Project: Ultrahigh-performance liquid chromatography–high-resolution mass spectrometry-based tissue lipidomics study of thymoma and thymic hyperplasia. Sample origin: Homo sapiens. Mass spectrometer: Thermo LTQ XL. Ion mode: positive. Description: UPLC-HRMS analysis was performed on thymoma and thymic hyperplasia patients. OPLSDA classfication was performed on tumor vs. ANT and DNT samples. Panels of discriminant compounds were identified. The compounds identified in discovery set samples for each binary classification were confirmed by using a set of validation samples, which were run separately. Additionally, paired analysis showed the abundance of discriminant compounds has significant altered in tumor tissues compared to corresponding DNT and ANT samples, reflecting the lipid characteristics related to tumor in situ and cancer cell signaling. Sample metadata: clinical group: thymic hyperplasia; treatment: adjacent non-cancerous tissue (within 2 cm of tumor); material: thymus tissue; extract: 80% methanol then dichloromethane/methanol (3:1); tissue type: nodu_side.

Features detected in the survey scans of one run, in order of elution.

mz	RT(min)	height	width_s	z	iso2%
118.086	0.16	9.1e4	4	-	-
102.126	0.29	1.1e4	8	-	-
452.383	0.33	1.1e4	24	-	-
174.160	0.34	9.2e4	14	1	-
429.415	0.34	1.3e4	8	-	-
485.466	0.36	7.2e3	19	1	-
429.396	0.38	1.2e4	4	-	-
358.368	0.41	3.3e4	23	1	-
330.337	0.41	2.3e4	14	-	-
198.313	0.41	1.1e4	5	-	-
767.686	0.43	4.2e4	4	1	-
382.332	0.43	2.2e4	9	1	36
675.676	0.43	2.0e4	4	-	-
412.378	0.43	1.5e4	5	1	-
356.352	0.43	1.1e4	13	-	-
137.045	0.45	4.0e4	4	-	-
336.326	0.45	7.8e3	12	-	-
422.302	0.46	7.5e4	8	1	-
282.170	0.48	9.3e4	4	-	-
388.253	0.48	7.6e4	6	1	-
106.086	0.48	6.3e4	5	-	-
104.102	0.48	6.0e4	9	-	-
104.114	0.48	5.6e4	5	-	-
104.099	0.48	5.0e4	5	-	-
104.114	0.48	3.9e4	7	-	-
150.112	0.48	3.7e4	4	-	-
248.149	0.48	3.1e4	4	-	-
104.093	0.48	3.0e4	6	-	-
117.074	0.48	2.9e4	7	-	-
104.091	0.48	2.6e4	4	-	-
104.120	0.48	2.5e4	7	-	-
388.259	0.48	2.5e4	5	-	-
241.154	0.48	2.1e4	4	-	-
146.118	0.49	9.2e4	5	-	-
349.182	0.49	6.8e4	5	-	-
432.279	0.49	4.7e4	6	-	-
393.208	0.49	3.5e4	4	-	-
476.304	0.49	2.8e4	6	1	-
432.286	0.49	2.4e4	6	-	-
437.233	0.49	2.2e4	4	-	-
422.308	0.49	2.1e4	7	-	-
130.097	0.49	2.0e4	7	-	-
520.330	0.49	2.0e4	8	-	-
154.072	0.49	1.8e4	7	-	-
116.072	0.49	1.6e4	6	-	-
150.105	0.49	1.1e4	4	-	-
229.154	0.49	1.1e4	5	-	-
338.334	0.49	9.8e3	4	-	-
261.131	0.51	6.6e4	4	-	-
169.986	0.51	5.5e4	5	-	-
154.059	0.51	4.4e4	4	-	-
158.964	0.51	2.8e4	5	-	-
358.200	0.51	2.8e4	6	-	-
221.186	0.51	2.8e4	4	-	-
172.094	0.51	2.5e4	4	-	-
344.233	0.51	2.2e4	5	-	-
347.230	0.51	2.0e4	4	-	-
328.244	0.51	1.9e4	4	-	-
191.040	0.51	1.0e4	4	-	-
239.148	0.51	7.8e3	7	-	-
497.234	0.52	7.5e4	5	-	-
160.133	0.52	7.3e4	5	-	-
185.960	0.52	6.7e4	5	-	-
233.079	0.52	6.2e4	5	-	-
100.075	0.52	5.2e4	9	-	-
541.260	0.52	4.9e4	4	-	-
208.131	0.52	4.4e4	4	-	-
170.033	0.52	4.0e4	4	-	-
188.128	0.52	4.0e4	5	-	-
205.097	0.52	3.4e4	7	-	-
256.176	0.52	3.2e4	8	-	-
236.162	0.52	3.2e4	4	-	-
263.241	0.52	3.1e4	6	-	-
130.159	0.52	3.0e4	6	-	-
200.175	0.52	2.9e4	11	-	-
363.204	0.52	2.9e4	4	-	-
162.109	0.52	2.8e4	4	-	-
338.331	0.52	2.7e4	14	-	-
270.147	0.52	2.6e4	4	-	-
284.220	0.52	2.5e4	4	-	-
162.116	0.52	2.5e4	5	-	-
269.088	0.52	2.3e4	5	-	-
169.059	0.52	2.1e4	6	-	-
258.110	0.52	2.0e4	9	-	-
349.188	0.52	1.9e4	4	-	-
204.128	0.52	1.7e4	8	-	-
176.066	0.52	1.5e4	4	-	-
629.313	0.52	1.4e4	6	-	-
207.998	0.52	1.3e4	4	-	-
189.123	0.52	1.3e4	5	-	-
121.974	0.52	1.2e4	4	-	-
356.276	0.52	1.2e4	5	-	-
189.052	0.52	1.1e4	4	-	-
415.167	0.52	9.7e3	4	-	-
106.049	0.54	8.2e4	6	-	-
174.938	0.54	5.5e4	4	-	-
158.118	0.54	4.6e4	5	-	-
160.134	0.54	3.9e4	6	-	-
114.892	0.54	3.9e4	5	-	-
133.060	0.54	3.3e4	11	-	-
130.050	0.54	3.3e4	6	-	-
196.073	0.54	3.1e4	4	-	-
300.194	0.54	2.8e4	4	-	-
201.934	0.54	2.8e4	4	-	-
258.900	0.54	2.1e4	4	-	-
207.014	0.54	2.1e4	4	-	-
222.146	0.54	2.1e4	4	-	-
585.285	0.54	1.9e4	5	-	-
242.925	0.54	1.5e4	4	-	-
248.870	0.54	1.4e4	4	-	-
144.102	0.54	1.2e4	6	-	-
423.310	0.54	9.3e3	5	-	-
306.264	0.55	6.2e4	7	-	-
190.912	0.55	5.7e4	5	-	-
100.075	0.55	5.7e4	7	-	-
497.239	0.55	2.5e4	6	-	-
325.248	0.55	2.1e4	6	-	-
135.003	0.55	2.0e4	4	-	-
195.122	0.55	1.9e4	9	-	-
216.160	0.55	1.9e4	11	-	-
106.285	0.55	1.9e4	4	-	-
266.152	0.57	5.2e4	4	-	-
334.295	0.57	4.9e4	9	-	-
455.177	0.57	3.5e4	8	-	-
404.233	0.57	3.5e4	8	-	-
502.242	0.57	3.5e4	6	-	-
280.167	0.57	3.4e4	6	-	-
348.193	0.57	2.7e4	8	-	-
150.977	0.57	1.5e4	4	-	-
682.427	0.58	8.4e4	7	1	-
425.155	0.58	6.9e4	4	-	-
425.147	0.58	6.1e4	10	-	-
790.393	0.58	4.0e4	5	-	-
147.113	0.58	2.9e4	8	-	-
101.053	0.58	1.9e4	7	-	-
530.274	0.58	1.5e4	4	-	-
244.192	0.58	1.4e4	7	-	-
130.086	0.58	1.4e4	9	-	-
372.251	0.58	1.3e4	4	-	-
198.313	0.60	9.1e4	13	-	-
790.377	0.60	8.2e4	5	1	-
444.307	0.60	7.8e4	5	-	-
242.212	0.60	5.4e4	8	-	-
391.352	0.60	4.6e4	5	-	-
437.200	0.60	4.2e4	6	-	-
310.238	0.60	3.3e4	9	-	-
546.304	0.60	2.8e4	7	-	-
823.363	0.60	2.1e4	4	-	-
338.324	0.60	1.4e4	8	-	-
200.179	0.61	6.9e4	14	-	-
275.264	0.61	4.5e4	8	-	-
350.209	0.61	4.4e4	6	-	-
966.063	0.61	4.4e4	10	-	-
800.707	0.61	3.8e4	15	-	-
260.259	0.61	3.6e4	6	-	-
188.176	0.61	3.4e4	13	-	-
726.450	0.61	3.1e4	6	-	-
312.230	0.61	3.1e4	6	-	-
198.394	0.61	2.8e4	10	-	-
256.250	0.61	2.3e4	9	-	-
283.548	0.61	2.1e4	8	-	-
241.518	0.61	2.0e4	13	-	-
846.440	0.63	9.2e4	6	1	-
616.418	0.63	8.4e4	5	-	-
312.254	0.63	5.0e4	11	-	-
429.368	0.63	4.5e4	4	-	-
277.281	0.63	3.0e4	8	-	-
275.255	0.63	2.7e4	9	-	-
461.278	0.63	2.2e4	9	-	-
108.061	0.63	1.9e4	9	-	-
352.224	0.63	1.6e4	10	-	-
256.245	0.63	1.5e4	8	-	-
200.129	0.63	1.5e4	15	-	-
275.289	0.64	5.5e4	4	-	-
732.502	0.64	5.5e4	7	1	-
846.454	0.64	5.2e4	7	-	-
314.269	0.64	4.8e4	9	-	-
388.189	0.64	4.2e4	8	-	-
754.484	0.64	4.0e4	6	-	-
256.259	0.64	2.1e4	10	-	-
283.839	0.64	1.6e4	10	-	-
318.324	0.66	5.5e4	6	-	-
318.320	0.66	4.0e4	9	-	-
256.254	0.66	3.1e4	7	-	-
274.868	0.66	2.9e4	7	-	-
488.299	0.66	2.9e4	4	-	-
540.305	0.66	2.6e4	7	-	-
820.415	0.66	2.3e4	6	-	-
432.206	0.66	2.3e4	9	-	-
432.269	0.66	1.9e4	7	-	-
274.612	0.66	1.8e4	6	-	-
244.264	0.67	7.3e4	8	-	-
200.180	0.67	6.4e4	8	-	-
200.237	0.67	3.2e4	5	-	-
256.228	0.67	3.2e4	7	-	-
415.220	0.67	2.9e4	5	-	-
432.212	0.67	2.4e4	8	-	-
617.422	0.67	2.1e4	7	-	-
275.598	0.67	1.9e4	7	-	-
272.961	0.67	1.8e4	8	-	-
274.785	0.67	1.8e4	8	-	-
274.775	0.67	1.6e4	10	-	-
304.300	0.68	8.0e4	7	-	-
256.264	0.68	5.5e4	7	-	-
319.297	0.68	3.1e4	6	-	-
186.222	0.68	2.6e4	5	-	-
291.243	0.68	2.5e4	10	-	-
417.215	0.68	2.5e4	6	-	-
274.793	0.68	2.4e4	8	-	-
428.312	0.68	2.2e4	3	-	-
242.239	0.68	1.8e4	10	-	-
751.434	0.68	1.5e4	8	-	-
555.525	0.70	3.2e4	10	-	-
268.228	0.70	2.3e4	9	-	-
748.415	0.71	6.5e4	5	1	-
720.385	0.71	3.0e4	7	-	-
527.513	0.71	2.9e4	5	-	-
434.382	0.71	2.6e4	5	-	-
332.198	0.71	2.4e4	9	-	-
274.345	0.71	2.2e4	5	-	-
686.461	0.71	1.7e4	4	-	-
722.401	0.71	1.6e4	7	-	-
315.301	0.71	1.4e4	12	-	-
665.165	0.71	1.3e4	10	-	-
263.222	0.71	1.2e4	4	-	-
280.273	0.71	1.1e4	6	-	-
297.290	0.73	8.1e4	6	1	-
641.363	0.73	6.9e4	4	1	-
525.497	0.73	4.4e4	6	-	-
567.507	0.73	3.4e4	5	-	-
156.077	0.73	3.3e4	10	-	-
397.200	0.73	3.1e4	6	-	-
619.161	0.73	2.7e4	11	-	-
450.203	0.73	1.9e4	4	-	-
717.512	0.73	1.8e4	4	-	-
616.175	0.73	1.5e4	5	-	-
712.476	0.73	1.4e4	4	-	-
315.455	0.73	1.3e4	6	-	-
342.300	0.73	1.1e4	4	-	-
314.342	0.74	6.8e4	6	1	-
270.244	0.74	5.9e4	7	-	-
664.460	0.74	4.9e4	6	-	-
328.357	0.74	3.1e4	6	-	-
597.554	0.74	2.7e4	10	1	-
264.066	0.74	1.4e4	11	-	-
679.216	0.74	1.3e4	11	-	-
286.274	0.74	1.0e4	10	-	-
302.300	0.76	9.1e4	4	1	-
516.387	0.76	2.2e4	6	-	-
302.293	0.76	1.8e4	7	-	-
302.334	0.76	1.5e4	4	-	-
316.321	0.77	8.7e4	7	1	-
449.286	0.77	4.3e4	7	-	-
664.159	0.77	2.8e4	12	-	-
392.315	0.77	2.7e4	6	-	-
537.339	0.77	1.0e4	4	-	-
405.260	0.79	7.8e4	5	1	-
678.212	0.79	4.6e4	11	-	-
368.424	0.79	4.4e4	6	-	-
506.251	0.79	4.3e4	6	1	-
383.278	0.79	3.9e4	5	-	-
398.362	0.79	3.3e4	5	-	-
416.336	0.79	1.9e4	5	-	-
429.361	0.79	1.7e4	5	-	-
332.331	0.79	1.5e4	13	-	-
313.285	0.79	1.2e4	8	-	-
427.304	0.79	1.2e4	6	-	-
620.165	0.79	8.3e3	14	-	-
472.362	0.80	8.9e4	6	1	-
361.234	0.80	2.5e4	6	-	-
364.261	0.80	2.1e4	10	-	-
404.354	0.80	1.9e4	5	-	-
339.300	0.80	1.7e4	13	-	-
489.225	0.80	1.1e4	5	-	-
544.338	0.82	8.5e4	5	-	-
502.291	0.82	7.8e4	6	1	-
276.232	0.82	3.4e4	7	-	-
284.331	0.82	3.0e4	6	-	-
562.317	0.82	2.8e4	5	-	-
442.315	0.82	2.4e4	5	-	-
486.341	0.82	1.9e4	5	-	-
462.414	0.82	1.5e4	4	-	-
442.351	0.82	1.5e4	6	-	-
386.398	0.82	1.4e4	6	-	-
634.450	0.82	1.3e4	5	-	-
398.231	0.82	1.2e4	4	-	-
104.070	0.82	1.1e4	16	-	-
530.368	0.82	9.6e3	4	-	-
590.348	0.82	8.9e3	4	-	-
706.206	0.82	8.5e3	5	-	-
223.148	0.82	7.2e3	9	-	-
534.283	0.83	4.1e4	5	1	-
311.013	0.83	3.7e4	21	-	-
688.518	0.83	2.9e4	6	1	-
362.245	0.83	2.4e4	6	-	-
170.066	0.83	2.3e4	10	-	-
284.295	0.83	2.2e4	6	-	-
546.399	0.83	2.2e4	4	-	-
595.539	0.83	2.1e4	4	-	-
258.243	0.83	1.8e4	5	-	-
116.143	0.83	1.7e4	15	-	-
590.423	0.83	1.4e4	4	-	-
488.430	0.83	1.2e4	4	-	-
776.570	0.83	1.1e4	5	-	-
416.354	0.83	1.0e4	4	-	-
618.279	0.83	9.9e3	9	-	-
372.346	0.83	9.1e3	11	-	-
112.087	0.85	7.0e4	24	-	-
369.347	0.85	4.8e4	6	1	-
478.291	0.85	3.5e4	5	-	-
644.492	0.85	3.3e4	7	1	-
298.347	0.85	3.1e4	5	-	-
298.268	0.85	2.7e4	9	-	-
264.254	0.85	1.6e4	5	-	-
524.297	0.85	1.5e4	5	-	-
732.544	0.85	1.4e4	6	-	-
398.289	0.85	1.4e4	7	-	-
391.289	0.85	1.4e4	6	-	-
528.308	0.85	1.3e4	5	-	-
566.439	0.85	1.3e4	5	-	-
692.413	0.85	1.2e4	6	-	-
530.286	0.85	1.2e4	5	-	-
424.341	0.85	1.0e4	5	-	-
398.326	0.85	9.8e3	5	-	-
600.466	0.86	6.1e4	6	1	-
576.330	0.86	5.7e4	5	1	-
546.354	0.86	2.1e4	5	-	-
346.271	0.86	1.4e4	11	-	-
264.066	0.86	1.4e4	7	-	-
523.243	0.86	1.3e4	7	-	-
458.346	0.86	1.2e4	5	-	-
281.295	0.86	9.8e3	4	-	-
187.126	0.86	9.7e3	22	-	-
401.388	0.86	8.9e3	7	-	-
608.356	0.86	8.5e3	5	-	-
172.133	0.88	9.0e4	6	-	-
502.315	0.88	7.2e4	5	1	-
556.441	0.88	7.1e4	5	1	-
375.322	0.88	3.1e4	5	-	-
530.346	0.88	2.9e4	5	-	-
502.372	0.88	2.5e4	8	-	-
125.986	0.88	1.5e4	19	-	-
113.107	0.88	1.5e4	10	-	-
188.128	0.88	1.4e4	6	-	-
370.295	0.88	8.5e3	6	-	-
703.536	0.88	7.3e3	4	-	-
485.288	0.88	7.2e3	5	-	-
371.363	0.89	7.9e4	10	-	-
252.233	0.89	4.9e4	5	-	-
336.326	0.89	4.8e4	6	1	-
674.461	0.89	2.4e4	6	1	-
397.378	0.89	2.1e4	6	-	-
399.394	0.89	1.4e4	5	-	-
250.956	0.89	1.3e4	17	-	-
125.107	0.89	1.3e4	12	-	-
368.220	0.89	1.3e4	7	-	-
654.330	0.89	1.2e4	6	-	-
347.290	0.89	1.1e4	5	-	-
177.034	0.91	7.1e4	12	-	-
228.233	0.91	5.2e4	5	-	-
186.044	0.91	4.3e4	15	-	-
658.508	0.91	4.0e4	6	1	-
526.408	0.91	3.2e4	6	-	-
444.367	0.91	2.3e4	7	-	-
238.144	0.91	1.4e4	22	-	-
356.365	0.91	1.2e4	6	-	-
316.204	0.91	1.1e4	6	-	-
261.222	0.91	1.1e4	6	-	-
130.159	0.91	1.0e4	11	-	-
533.342	0.91	9.6e3	4	-	-
240.233	0.91	9.6e3	6	-	-
489.317	0.91	8.2e3	6	-	-
570.456	0.92	8.5e4	6	1	-
614.482	0.92	6.2e4	6	1	-
167.013	0.92	4.2e4	19	-	-
344.316	0.92	3.5e4	7	-	-
702.534	0.92	2.4e4	6	-	-
531.487	0.92	1.7e4	3	-	-
390.276	0.92	1.1e4	8	-	-
336.311	0.94	5.7e4	5	1	-
507.487	0.94	2.0e4	5	-	-
271.275	0.94	2.0e4	6	-	-
384.337	0.94	1.7e4	10	-	-
384.356	0.94	1.6e4	8	-	-
547.359	0.94	1.4e4	9	-	-
532.435	0.94	1.2e4	4	-	-
344.352	0.94	1.1e4	7	-	-
452.373	0.94	9.1e3	9	-	-
530.322	0.94	9.0e3	8	-	-
445.292	0.94	8.3e3	5	-	-
591.384	0.94	8.3e3	5	-	-
446.420	0.95	7.3e4	6	1	-
531.273	0.95	5.6e4	9	1	-
348.287	0.95	4.3e4	6	1	-
557.503	0.95	4.3e4	5	1	-
454.292	0.95	3.6e4	7	1	-
102.091	0.95	3.6e4	25	-	-
374.303	0.95	3.0e4	6	-	-
370.404	0.95	2.4e4	6	-	-
503.332	0.95	1.6e4	5	-	-
